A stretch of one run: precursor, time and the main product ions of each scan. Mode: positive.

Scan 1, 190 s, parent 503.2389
167.070 [100]; 261.073 [32]; 415.139 [22]; 168.071 [17]; 107.048 [15]; 129.100 [10]; 416.141 [10]; 317.114 [10]; 503.237 [8]; 215.138 [8]; 299.100 [7]; 319.090 [7]; 136.074 [7]; 182.081 [7]; 501.182 [6]; 187.109 [6]; 222.111 [6]; 173.056 [6]; 246.051 [6]; 321.118 [6]; 120.079 [6]; 152.051 [6]; 166.086 [5]; 303.100 [5]; 171.113 [5]; 301.083 [5]; 202.045 [5]; 262.079 [5]; 173.128 [5]; 147.078 [5]; 486.206 [5]; 300.094 [5]; 270.019 [4]; 158.092 [4]; 131.050 [4]; 264.087 [4]

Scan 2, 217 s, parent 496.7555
495.239 [100]; 222.112 [65]; 129.102 [60]; 459.115 [52]; 156.011 [51]; 147.043 [49]; 293.187 [46]; 123.045 [45]; 477.134 [45]; 495.210 [43]; 199.182 [43]; 343.108 [42]; 136.076 [41]; 478.135 [41]; 207.060 [41]; 235.111 [38]; 293.081 [38]; 139.061 [37]; 110.069 [36]; 351.168 [36]; 231.068 [36]; 494.184 [36]; 495.157 [35]; 495.173 [35]; 137.059 [34]; 162.068 [34]; 229.119 [33]; 481.237 [33]; 277.122 [33]; 184.097 [32]; 299.106 [32]; 155.113 [31]; 157.073 [31]; 232.061 [31]; 317.157 [31]; 173.127 [30]

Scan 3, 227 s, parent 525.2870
525.286 [100]; 136.075 [11]; 229.156 [9]; 130.087 [7]; 143.117 [6]; 312.190 [6]; 120.078 [6]; 129.102 [6]; 213.157 [6]; 130.052 [5]; 175.073 [5]; 507.137 [5]; 361.080 [5]; 185.164 [5]; 272.158 [4]; 159.076 [4]; 166.084 [4]; 180.098 [4]; 298.163 [4]; 239.155 [4]; 316.179 [4]; 523.302 [4]; 326.172 [4]; 108.044 [4]; 280.110 [4]; 183.113 [4]; 266.082 [4]; 509.193 [4]; 405.137 [3]; 201.056 [3]; 186.087 [3]; 280.155 [3]; 400.152 [3]; 102.055 [3]; 348.173 [3]; 395.167 [3]

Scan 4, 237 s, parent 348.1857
222.112 [100]; 123.044 [87]; 293.185 [26]; 165.055 [15]; 112.111 [14]; 223.115 [11]; 124.047 [10]; 137.060 [9]; 120.080 [7]; 129.137 [6]; 136.075 [6]; 294.185 [5]; 166.057 [4]; 189.103 [4]; 221.127 [3]; 260.119 [3]; 133.064 [3]; 134.095 [3]; 151.085 [3]; 180.104 [3]; 160.076 [3]; 346.156 [3]; 120.048 [3]; 199.111 [3]; 301.164 [3]; 247.135 [3]; 295.179 [2]; 330.097 [2]; 302.130 [2]; 310.208 [2]; 213.108 [2]; 173.127 [2]; 236.121 [2]; 101.088 [2]; 212.067 [2]; 149.061 [2]

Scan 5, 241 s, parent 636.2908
286.070 [100]; 383.110 [78]; 351.086 [65]; 328.117 [61]; 499.206 [43]; 345.145 [40]; 287.072 [39]; 352.090 [30]; 231.063 [29]; 329.115 [29]; 161.092 [26]; 357.134 [25]; 325.108 [24]; 520.192 [22]; 136.074 [21]; 636.289 [20]; 157.094 [17]; 384.125 [17]; 500.205 [17]; 155.074 [16]; 333.151 [15]; 120.082 [15]; 634.242 [15]; 142.070 [14]; 482.181 [14]; 243.134 [14]; 116.073 [14]; 137.091 [14]; 330.171 [13]; 329.146 [13]; 370.125 [13]; 346.150 [13]; 245.119 [13]; 344.115 [12]; 143.119 [12]; 177.054 [12]

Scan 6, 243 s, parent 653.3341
653.335 [100]; 215.137 [11]; 651.342 [6]; 129.103 [6]; 216.143 [5]; 317.117 [4]; 293.184 [4]; 130.083 [4]; 120.081 [4]; 222.113 [3]; 136.077 [3]; 241.088 [3]; 133.085 [3]; 182.082 [3]; 428.212 [3]; 185.086 [3]; 353.102 [3]; 157.131 [3]; 634.245 [3]; 158.111 [3]; 328.127 [3]; 200.145 [2]; 239.151 [2]; 185.122 [2]; 247.121 [2]; 255.131 [2]; 428.243 [2]; 212.088 [2]; 286.125 [2]; 311.168 [2]; 347.087 [2]; 293.108 [2]; 402.079 [2]; 432.107 [2]; 283.159 [2]; 525.207 [2]

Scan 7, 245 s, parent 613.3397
613.339 [100]; 271.063 [11]; 180.066 [10]; 173.130 [10]; 229.150 [9]; 215.135 [9]; 300.159 [7]; 299.098 [7]; 147.046 [7]; 136.076 [7]; 120.082 [7]; 240.101 [7]; 180.107 [6]; 207.119 [6]; 253.098 [6]; 258.146 [5]; 127.036 [5]; 202.089 [5]; 450.196 [5]; 227.065 [5]; 510.701 [5]; 450.130 [5]; 485.153 [5]; 147.079 [5]; 185.126 [5]; 277.115 [5]; 129.104 [5]; 152.034 [5]; 458.179 [5]; 595.312 [5]; 251.064 [5]; 468.136 [5]; 237.131 [5]; 225.125 [4]; 364.111 [4]; 201.124 [4]

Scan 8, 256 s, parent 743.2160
741.385 [100]; 271.059 [14]; 147.044 [10]; 317.112 [8]; 289.075 [4]; 121.030 [4]; 272.060 [3]; 148.047 [3]; 293.099 [3]; 201.121 [3]; 180.101 [3]; 247.101 [2]; 384.222 [2]; 313.194 [2]; 184.068 [2]

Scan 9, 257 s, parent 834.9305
300.155 [100]; 626.815 [70]; 189.123 [67]; 511.286 [58]; 171.110 [57]; 143.116 [53]; 318.166 [51]; 186.087 [50]; 173.128 [49]; 627.318 [49]; 201.122 [47]; 317.114 [47]; 132.101 [44]; 591.299 [43]; 258.144 [42]; 696.365 [39]; 229.117 [39]; 498.756 [37]; 254.151 [33]; 460.213 [31]; 257.124 [29]; 483.294 [26]; 311.170 [26]; 671.314 [25]; 328.161 [24]; 493.273 [24]; 526.758 [22]; 417.236 [22]; 498.253 [22]; 535.783 [20]; 677.354 [19]; 169.059 [19]; 744.385 [19]; 494.278 [18]; 301.156 [18]; 356.190 [17]

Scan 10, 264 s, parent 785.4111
785.413 [100]; 229.152 [11]; 428.219 [11]; 317.115 [11]; 783.266 [10]; 167.071 [10]; 136.077 [10]; 259.098 [8]; 180.099 [8]; 187.141 [8]; 418.118 [8]; 148.060 [8]; 177.057 [8]; 147.039 [8]; 473.176 [8]; 474.229 [8]; 346.122 [8]; 387.109 [7]; 229.091 [7]; 319.129 [7]; 767.163 [7]; 782.277 [7]; 165.054 [7]; 519.210 [7]; 344.111 [7]; 394.222 [7]; 299.129 [7]; 581.307 [7]; 307.084 [7]; 463.185 [6]; 442.122 [6]; 678.368 [6]; 364.085 [6]; 257.084 [6]; 723.277 [6]; 477.094 [6]

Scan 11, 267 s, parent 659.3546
228.096 [100]; 229.152 [97]; 180.102 [66]; 129.065 [49]; 230.115 [48]; 286.140 [46]; 120.080 [43]; 226.153 [43]; 347.158 [42]; 215.140 [41]; 246.105 [41]; 305.145 [39]; 187.110 [37]; 486.164 [36]; 458.112 [36]; 230.158 [35]; 147.044 [35]; 657.205 [34]; 131.082 [33]; 183.071 [33]; 166.082 [33]; 333.143 [32]; 188.072 [31]; 213.124 [31]; 429.159 [31]; 445.145 [31]; 157.059 [31]; 657.398 [31]; 340.121 [30]; 254.145 [30]; 487.187 [30]; 471.199 [30]; 601.273 [30]; 239.099 [29]; 177.090 [29]; 462.182 [29]

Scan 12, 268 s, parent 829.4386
829.437 [100]; 678.373 [6]; 199.106 [5]; 444.210 [5]; 180.102 [5]; 279.098 [5]; 217.109 [5]; 360.099 [4]; 640.261 [4]; 125.064 [4]; 129.102 [4]; 215.143 [4]; 348.107 [4]; 189.120 [4]; 361.157 [4]; 335.199 [4]; 301.169 [4]; 303.157 [4]; 409.832 [4]; 486.263 [4]; 218.094 [4]; 257.087 [4]; 777.664 [4]; 247.130 [4]; 371.107 [4]; 827.264 [4]; 814.452 [4]; 659.251 [4]; 110.072 [4]; 210.110 [4]; 538.109 [4]; 732.316 [4]; 142.089 [4]; 442.264 [4]; 500.283 [4]; 211.141 [4]

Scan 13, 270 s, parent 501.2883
180.102 [100]; 188.067 [65]; 110.071 [64]; 329.106 [64]; 129.101 [53]; 173.129 [53]; 148.074 [52]; 256.061 [47]; 150.051 [43]; 499.244 [37]; 119.049 [36]; 483.145 [36]; 135.070 [35]; 330.171 [35]; 347.124 [34]; 164.108 [33]; 151.036 [32]; 235.151 [32]; 166.087 [31]; 186.123 [31]; 266.143 [31]; 258.147 [31]; 287.142 [31]; 125.072 [30]; 171.110 [30]; 263.095 [30]; 229.121 [30]; 241.131 [29]; 341.152 [29]; 182.078 [29]; 219.075 [29]; 391.177 [28]; 320.104 [28]; 171.152 [28]; 305.159 [28]; 206.075 [27]

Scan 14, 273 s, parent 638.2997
222.109 [100]; 177.052 [82]; 456.244 [65]; 293.182 [65]; 474.254 [58]; 323.109 [30]; 457.241 [22]; 638.303 [20]; 475.256 [15]; 178.056 [15]; 294.185 [11]; 145.026 [11]; 223.114 [9]; 316.099 [8]; 180.100 [8]; 236.126 [7]; 229.150 [6]; 165.052 [6]; 245.074 [6]; 458.240 [6]; 136.075 [6]; 287.137 [6]; 298.086 [6]; 137.058 [6]; 345.139 [6]; 217.083 [6]; 166.089 [5]; 123.043 [5]; 161.056 [5]; 196.095 [5]; 635.245 [5]; 237.128 [4]; 287.090 [4]; 476.256 [4]; 164.070 [4]; 182.081 [4]

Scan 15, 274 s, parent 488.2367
317.111 [100]; 299.100 [77]; 318.114 [18]; 300.102 [14]; 281.090 [6]; 319.117 [3]; 336.073 [3]; 180.098 [3]; 157.130 [3]; 271.102 [3]; 301.102 [2]

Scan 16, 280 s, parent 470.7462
470.746 [100]; 461.740 [87]; 462.243 [43]; 432.345 [38]; 162.129 [38]; 433.348 [17]; 414.335 [15]; 391.177 [14]; 452.733 [11]; 462.744 [11]; 140.106 [10]; 347.092 [9]; 420.152 [9]; 145.049 [8]; 127.038 [8]; 138.128 [8]; 124.110 [6]; 161.131 [6]; 166.126 [6]; 149.058 [6]; 453.237 [6]; 180.102 [6]; 461.793 [6]; 163.058 [6]; 144.081 [6]; 119.086 [6]; 163.129 [5]; 215.181 [5]; 389.131 [5]; 164.070 [5]; 176.083 [5]; 336.116 [5]; 232.095 [5]; 107.088 [5]; 163.110 [5]; 381.221 [5]

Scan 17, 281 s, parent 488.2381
317.113 [100]; 299.102 [76]; 318.116 [20]; 300.105 [14]; 281.091 [7]; 319.117 [3]; 126.091 [3]

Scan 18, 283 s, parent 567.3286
180.099 [100]; 565.371 [61]; 133.086 [59]; 368.050 [49]; 177.111 [46]; 137.061 [42]; 201.120 [40]; 175.073 [38]; 321.114 [37]; 159.092 [37]; 295.094 [36]; 406.093 [35]; 327.194 [34]; 565.182 [34]; 110.074 [32]; 120.081 [31]; 546.148 [31]; 193.105 [31]; 195.121 [30]; 395.249 [30]; 337.145 [30]; 229.155 [29]; 287.142 [29]; 166.045 [29]; 261.125 [29]; 512.118 [29]; 148.036 [28]; 221.094 [28]; 226.159 [28]; 260.119 [28]; 125.070 [28]; 499.213 [28]; 414.193 [28]; 287.156 [27]; 564.265 [27]; 147.044 [27]

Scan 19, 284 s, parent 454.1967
311.103 [100]; 329.112 [85]; 330.118 [84]; 312.109 [66]; 454.195 [19]; 331.124 [15]; 166.087 [14]; 313.113 [13]; 255.113 [11]; 436.186 [9]; 164.070 [7]; 180.099 [6]; 436.115 [6]; 266.106 [5]; 401.036 [5]; 256.119 [5]; 274.105 [4]; 331.160 [4]; 120.081 [4]; 167.092 [4]; 225.103 [4]; 419.039 [4]; 418.108 [4]; 284.109 [4]; 283.106 [4]; 126.090 [3]; 276.124 [3]; 285.120 [3]; 314.113 [3]; 197.108 [3]; 437.182 [3]; 178.086 [3]; 182.083 [3]; 206.120 [3]; 292.116 [3]; 257.046 [3]

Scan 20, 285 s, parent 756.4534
756.451 [100]; 738.441 [11]; 201.123 [9]; 162.126 [7]; 739.445 [7]; 140.106 [7]; 219.134 [6]; 180.102 [3]; 173.088 [3]; 163.037 [3]; 229.117 [3]; 147.045 [3]; 271.199 [3]; 740.447 [2]; 129.103 [2]; 616.336 [2]; 171.109 [2]; 301.150 [2]; 155.080 [2]; 217.081 [2]; 186.134 [2]; 498.217 [2]; 384.157 [2]; 303.169 [2]; 343.095 [2]; 217.139 [2]; 326.148 [2]; 395.134 [2]; 754.299 [2]; 163.132 [2]; 255.212 [2]; 215.140 [2]; 244.126 [2]; 516.226 [2]; 616.302 [2]; 280.127 [2]

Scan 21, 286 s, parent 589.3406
133.085 [100]; 129.101 [31]; 111.045 [29]; 287.142 [29]; 180.101 [28]; 243.117 [25]; 159.088 [24]; 199.094 [23]; 291.162 [22]; 343.167 [21]; 156.074 [20]; 137.060 [20]; 168.101 [20]; 259.066 [19]; 252.089 [19]; 153.078 [19]; 458.146 [19]; 207.099 [18]; 270.097 [18]; 164.067 [18]; 265.103 [18]; 285.091 [18]; 285.125 [17]; 427.145 [17]; 181.077 [17]; 233.090 [17]; 185.166 [17]; 570.332 [17]; 227.173 [17]; 240.078 [17]; 199.179 [17]; 119.050 [16]; 156.100 [16]; 180.066 [16]; 221.135 [16]; 477.721 [16]

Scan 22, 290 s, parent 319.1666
148.076 [100]; 194.082 [59]; 166.087 [57]; 176.072 [22]; 149.080 [15]; 134.060 [15]; 106.065 [12]; 135.067 [11]; 123.045 [10]; 167.091 [8]; 136.077 [8]; 124.077 [8]; 107.076 [7]; 177.079 [6]; 273.159 [6]; 180.100 [6]; 259.143 [6]; 178.084 [6]; 150.086 [6]; 103.058 [5]; 214.090 [5]; 134.097 [5]; 151.041 [5]; 132.082 [5]; 229.126 [5]; 272.129 [5]; 163.079 [5]; 233.090 [5]; 289.145 [5]; 126.096 [4]; 198.055 [4]; 160.076 [4]; 236.038 [4]; 300.086 [4]; 130.070 [4]; 185.141 [4]

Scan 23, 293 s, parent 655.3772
652.343 [100]; 652.846 [95]; 133.087 [71]; 180.102 [70]; 653.353 [57]; 136.076 [46]; 229.147 [46]; 474.192 [39]; 137.062 [38]; 129.100 [37]; 349.178 [35]; 394.212 [34]; 653.849 [32]; 409.174 [32]; 166.087 [31]; 454.197 [31]; 293.185 [31]; 168.103 [31]; 222.110 [30]; 120.082 [30]; 208.092 [29]; 175.116 [28]; 210.111 [26]; 111.045 [26]; 171.111 [26]; 177.113 [26]; 471.266 [25]; 481.245 [24]; 374.098 [24]; 307.195 [23]; 187.106 [23]; 293.141 [23]; 653.307 [23]; 330.122 [23]; 337.111 [22]; 313.165 [22]

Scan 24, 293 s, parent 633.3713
343.166 [100]; 344.171 [37]; 133.084 [25]; 180.103 [17]; 177.113 [17]; 155.072 [16]; 136.076 [13]; 467.246 [13]; 328.081 [11]; 111.046 [10]; 243.125 [9]; 221.138 [9]; 614.140 [9]; 511.235 [8]; 195.119 [8]; 329.113 [8]; 215.141 [8]; 175.099 [8]; 357.222 [8]; 295.132 [8]; 608.328 [7]; 263.105 [7]; 631.243 [7]; 327.201 [6]; 200.141 [6]; 157.087 [6]; 239.148 [6]; 301.120 [6]; 631.353 [6]; 113.058 [6]; 172.075 [6]; 419.238 [6]; 159.093 [6]; 318.065 [6]; 143.119 [6]; 166.120 [6]

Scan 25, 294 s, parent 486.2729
361.188 [100]; 196.109 [89]; 180.101 [39]; 484.304 [34]; 182.091 [31]; 362.189 [20]; 466.293 [19]; 486.271 [18]; 178.097 [14]; 156.078 [12]; 110.072 [12]; 420.287 [12]; 438.298 [11]; 360.177 [10]; 317.116 [10]; 345.146 [9]; 197.111 [9]; 453.074 [7]; 467.298 [7]; 349.140 [7]; 169.098 [7]; 346.143 [6]; 202.089 [6]; 229.154 [6]; 380.114 [6]; 343.180 [6]; 448.175 [6]; 196.083 [6]; 168.103 [6]; 125.100 [6]; 175.119 [6]; 130.049 [6]; 123.045 [5]; 180.067 [5]; 183.097 [5]; 139.110 [5]

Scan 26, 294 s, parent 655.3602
655.355 [100]; 652.346 [41]; 652.845 [31]; 180.104 [20]; 222.112 [16]; 393.209 [14]; 137.061 [12]; 309.109 [12]; 187.109 [12]; 133.085 [11]; 454.192 [11]; 470.262 [11]; 207.116 [10]; 653.345 [10]; 373.182 [10]; 120.082 [10]; 196.062 [9]; 177.114 [9]; 203.097 [9]; 221.109 [9]; 243.123 [9]; 215.139 [9]; 95.050 [8]; 331.167 [8]; 437.235 [8]; 195.113 [8]; 201.056 [8]; 259.101 [8]; 523.275 [8]; 109.071 [8]; 166.088 [8]; 211.144 [8]; 329.119 [8]; 136.077 [8]; 228.134 [8]; 193.096 [8]

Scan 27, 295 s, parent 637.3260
344.174 [100]; 637.326 [48]; 343.167 [44]; 469.258 [23]; 345.177 [21]; 512.241 [17]; 470.261 [8]; 513.243 [5]; 468.253 [4]; 180.102 [3]; 346.179 [3]; 329.149 [2]; 635.308 [2]; 271.145 [2]; 296.197 [2]

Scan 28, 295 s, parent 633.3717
344.175 [100]; 343.166 [38]; 469.259 [19]; 512.241 [15]; 468.250 [4]; 271.145 [2]; 180.102 [2]

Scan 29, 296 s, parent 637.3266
344.175 [100]; 343.167 [36]; 637.326 [25]; 345.178 [20]; 469.259 [13]; 512.241 [11]; 470.262 [5]; 513.243 [3]; 346.180 [3]; 271.144 [2]

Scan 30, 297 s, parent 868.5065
868.506 [100]; 456.214 [65]; 457.217 [26]; 866.409 [25]; 180.102 [12]; 460.308 [9]; 303.170 [9]; 229.152 [9]; 615.331 [9]; 221.121 [8]; 458.215 [7]; 168.101 [7]; 226.112 [7]; 220.094 [7]; 121.025 [6]; 272.135 [6]; 293.109 [6]; 464.170 [6]; 541.325 [6]; 181.051 [6]; 360.199 [6]; 281.187 [5]; 129.100 [5]; 155.082 [5]; 300.128 [5]; 129.054 [5]; 680.876 [5]; 458.138 [5]; 494.279 [5]; 489.161 [5]; 245.139 [5]; 459.219 [5]; 468.967 [5]; 866.316 [5]; 442.125 [5]; 331.139 [5]

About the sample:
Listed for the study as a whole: Homo sapiens, Rattus norvegicus
Instrument: maXis
Preparation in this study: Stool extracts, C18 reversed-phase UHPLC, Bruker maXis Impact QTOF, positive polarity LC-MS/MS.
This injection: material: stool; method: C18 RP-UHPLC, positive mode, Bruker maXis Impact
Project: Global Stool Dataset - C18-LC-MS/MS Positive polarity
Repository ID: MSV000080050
